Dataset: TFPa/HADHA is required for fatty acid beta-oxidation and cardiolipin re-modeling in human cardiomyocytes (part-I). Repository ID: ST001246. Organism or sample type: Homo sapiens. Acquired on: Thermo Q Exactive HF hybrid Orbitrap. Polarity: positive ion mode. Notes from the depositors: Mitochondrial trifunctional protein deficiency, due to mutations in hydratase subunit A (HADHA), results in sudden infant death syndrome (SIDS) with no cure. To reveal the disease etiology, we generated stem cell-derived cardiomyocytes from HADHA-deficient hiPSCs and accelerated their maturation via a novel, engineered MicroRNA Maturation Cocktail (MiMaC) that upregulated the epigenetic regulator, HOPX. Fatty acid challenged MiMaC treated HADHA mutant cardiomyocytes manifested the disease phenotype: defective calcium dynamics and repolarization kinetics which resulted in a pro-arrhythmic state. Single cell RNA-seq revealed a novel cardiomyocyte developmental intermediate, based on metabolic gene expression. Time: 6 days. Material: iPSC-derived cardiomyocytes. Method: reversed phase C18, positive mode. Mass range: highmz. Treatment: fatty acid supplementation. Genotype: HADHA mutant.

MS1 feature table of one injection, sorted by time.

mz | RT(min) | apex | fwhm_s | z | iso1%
1607.1359 | 5.14 | 6.1e5 | 3 | 1 | 57
1624.1592 | 5.14 | 5.3e5 | 4 | 1 | 84
1602.1842 | 5.15 | 2.7e6 | 3 | 1 | 104
1484.0671 | 5.15 | 8.6e5 | 3 | 1 | 91
1516.0699 | 5.15 | 7.1e5 | 3 | 1 | 91
1508.0690 | 5.15 | 4.5e5 | 3 | - | -
1620.1994 | 5.16 | 1.1e6 | 3 | 1 | 109
1553.1694 | 5.17 | 3.5e6 | 6 | 1 | 49
1561.1787 | 5.17 | 2.4e6 | 2 | - | -
1575.1321 | 5.17 | 6.0e5 | 3 | - | -
1510.1546 | 5.17 | 1.6e6 | 4 | 1 | 98
1536.1745 | 5.18 | 3.2e6 | 4 | - | -
1537.1771 | 5.20 | 2.9e6 | 4 | 1 | 50
1703.1307 | 5.21 | 1.1e6 | 3 | 1 | 98
1655.1104 | 5.21 | 1.0e6 | 3 | 1 | 89
1512.1648 | 5.21 | 8.0e5 | 5 | 1 | 76
1657.1378 | 5.21 | 6.9e5 | 3 | - | -
1658.1642 | 5.21 | 5.8e5 | 3 | 1 | 55
1587.1946 | 5.21 | 5.1e5 | 4 | - | -
1631.1113 | 5.21 | 5.1e5 | 4 | 1 | 97
1679.1391 | 5.21 | 3.9e5 | 3 | 1 | 87
1778.1522 | 5.22 | 3.5e6 | 2 | 1 | 107
1562.1877 | 5.22 | 2.8e6 | 3 | 1 | 96
1800.1337 | 5.22 | 1.4e6 | 2 | 1 | 107
1795.1804 | 5.22 | 5.6e5 | 2 | 1 | 104
1499.1898 | 5.22 | 3.6e6 | 3 | 1 | 91
1588.2021 | 5.22 | 2.3e6 | 3 | 1 | 93
1642.1590 | 5.22 | 1.2e6 | 3 | 1 | 97
1473.1707 | 5.22 | 9.5e5 | 2 | 1 | 88
1523.1915 | 5.22 | 6.2e5 | 4 | 1 | 95
1497.1324 | 5.22 | 5.9e5 | 3 | 1 | 85
1489.1672 | 5.22 | 5.4e5 | 3 | 1 | 88
1683.1803 | 5.22 | 5.2e5 | 2 | 1 | 117
1699.1777 | 5.22 | 4.1e5 | 3 | 1 | 89
1462.2038 | 5.23 | 1.0e7 | 3 | 1 | 91
1525.2037 | 5.23 | 7.6e6 | 3 | 1 | 95
1578.1812 | 5.23 | 4.6e6 | 11 | 1 | 99
1604.1983 | 5.23 | 2.4e6 | 4 | 1 | 105
1620.1864 | 5.23 | 2.1e6 | 5 | 1 | 101
1503.1770 | 5.23 | 6.6e5 | 4 | 1 | 84
1449.1607 | 5.23 | 5.7e5 | 5 | 1 | 76
1673.1554 | 5.23 | 5.0e5 | 4 | 1 | 104
1635.0783 | 5.24 | 7.3e5 | 3 | 1 | 97
1459.1370 | 5.24 | 4.4e5 | 2 | - | -
1613.0991 | 5.25 | 6.9e6 | 3 | 1 | 102
1541.1984 | 5.25 | 5.4e6 | 4 | 1 | 95
1492.1089 | 5.25 | 1.2e6 | 6 | 1 | 109
1490.0583 | 5.25 | 4.0e5 | 4 | 1 | 101
1455.1257 | 5.26 | 2.2e7 | 3 | 1 | 92
1515.1829 | 5.26 | 1.5e7 | 4 | 1 | 92
1594.1770 | 5.26 | 7.2e6 | 4 | 1 | 97
1477.0971 | 5.26 | 1.8e6 | 3 | 1 | 86
1470.0244 | 5.26 | 1.4e6 | 2 | 1 | 93
1475.1792 | 5.26 | 9.9e5 | 5 | 1 | 91
1530.0779 | 5.26 | 9.3e5 | 3 | 1 | 114
1466.0591 | 5.26 | 9.1e5 | 3 | 1 | 108
1448.0477 | 5.28 | 3.5e7 | 4 | 1 | 92
1508.1040 | 5.28 | 2.1e7 | 4 | 1 | 98
1568.1612 | 5.28 | 1.0e7 | 4 | 1 | 96
1538.0763 | 5.28 | 5.5e5 | 5 | 1 | 151
1502.1550 | 5.28 | 5.1e5 | 2 | - | -
1458.0888 | 5.28 | 4.0e7 | 3 | 1 | 93
1518.1458 | 5.28 | 3.6e7 | 3 | 1 | 96
1474.0617 | 5.28 | 2.9e7 | 3 | 1 | 93
1534.1192 | 5.28 | 1.4e7 | 4 | 1 | 98
1465.1671 | 5.28 | 1.2e7 | 2 | 1 | 94
1528.1655 | 5.28 | 3.8e6 | 2 | 1 | 91
1481.1531 | 5.28 | 3.4e6 | 2 | 1 | 98
1555.1841 | 5.28 | 1.1e6 | 4 | - | -
1494.1210 | 5.28 | 9.3e5 | 4 | - | -
1496.0338 | 5.28 | 8.7e5 | 2 | 1 | 96
1639.1138 | 5.28 | 7.0e5 | 5 | 1 | 90
1548.1713 | 5.28 | 5.7e5 | 4 | - | -
1556.0871 | 5.28 | 4.7e5 | 4 | 1 | 91
1479.1572 | 5.29 | 2.9e6 | 3 | 1 | 43
1564.0887 | 5.29 | 2.5e6 | 4 | 1 | 111
1480.0641 | 5.29 | 1.6e6 | 3 | 1 | 40
1538.0611 | 5.29 | 7.6e5 | 4 | 1 | 109
1589.0953 | 5.29 | 5.0e5 | 3 | - | -
1458.2979 | 5.29 | 3.8e5 | 2 | - | -
1468.1311 | 5.31 | 1.3e8 | 4 | 1 | 88
1575.1377 | 5.31 | 1.2e6 | 4 | - | -
1549.1182 | 5.31 | 5.7e5 | 5 | - | -
1590.1078 | 5.32 | 3.8e6 | 4 | 1 | 87
1468.3414 | 5.32 | 1.1e6 | 3 | 1 | 93
1542.0884 | 5.32 | 5.4e5 | 3 | - | -
1484.1039 | 5.33 | 8.2e7 | 4 | 1 | 93
1500.0772 | 5.33 | 4.0e7 | 3 | 1 | 96
1544.1607 | 5.33 | 1.8e7 | 5 | 1 | 93
1560.1347 | 5.33 | 5.7e6 | 5 | 1 | 101
1506.0799 | 5.33 | 3.2e6 | 3 | 1 | 92
1526.0873 | 5.33 | 2.3e6 | 3 | 1 | 97
1616.1183 | 5.33 | 2.0e6 | 3 | 1 | 54
1504.1604 | 5.33 | 1.6e6 | 3 | - | -
1586.1511 | 5.33 | 1.2e6 | 3 | 1 | 97
1522.0556 | 5.33 | 1.1e6 | 2 | 1 | 84
1485.2050 | 5.33 | 1.1e6 | 4 | - | -
1484.3191 | 5.33 | 7.6e5 | 4 | - | -
1599.1364 | 5.33 | 7.3e5 | 3 | - | -
1870.8636 | 5.33 | 5.4e5 | 5 | 1 | 70
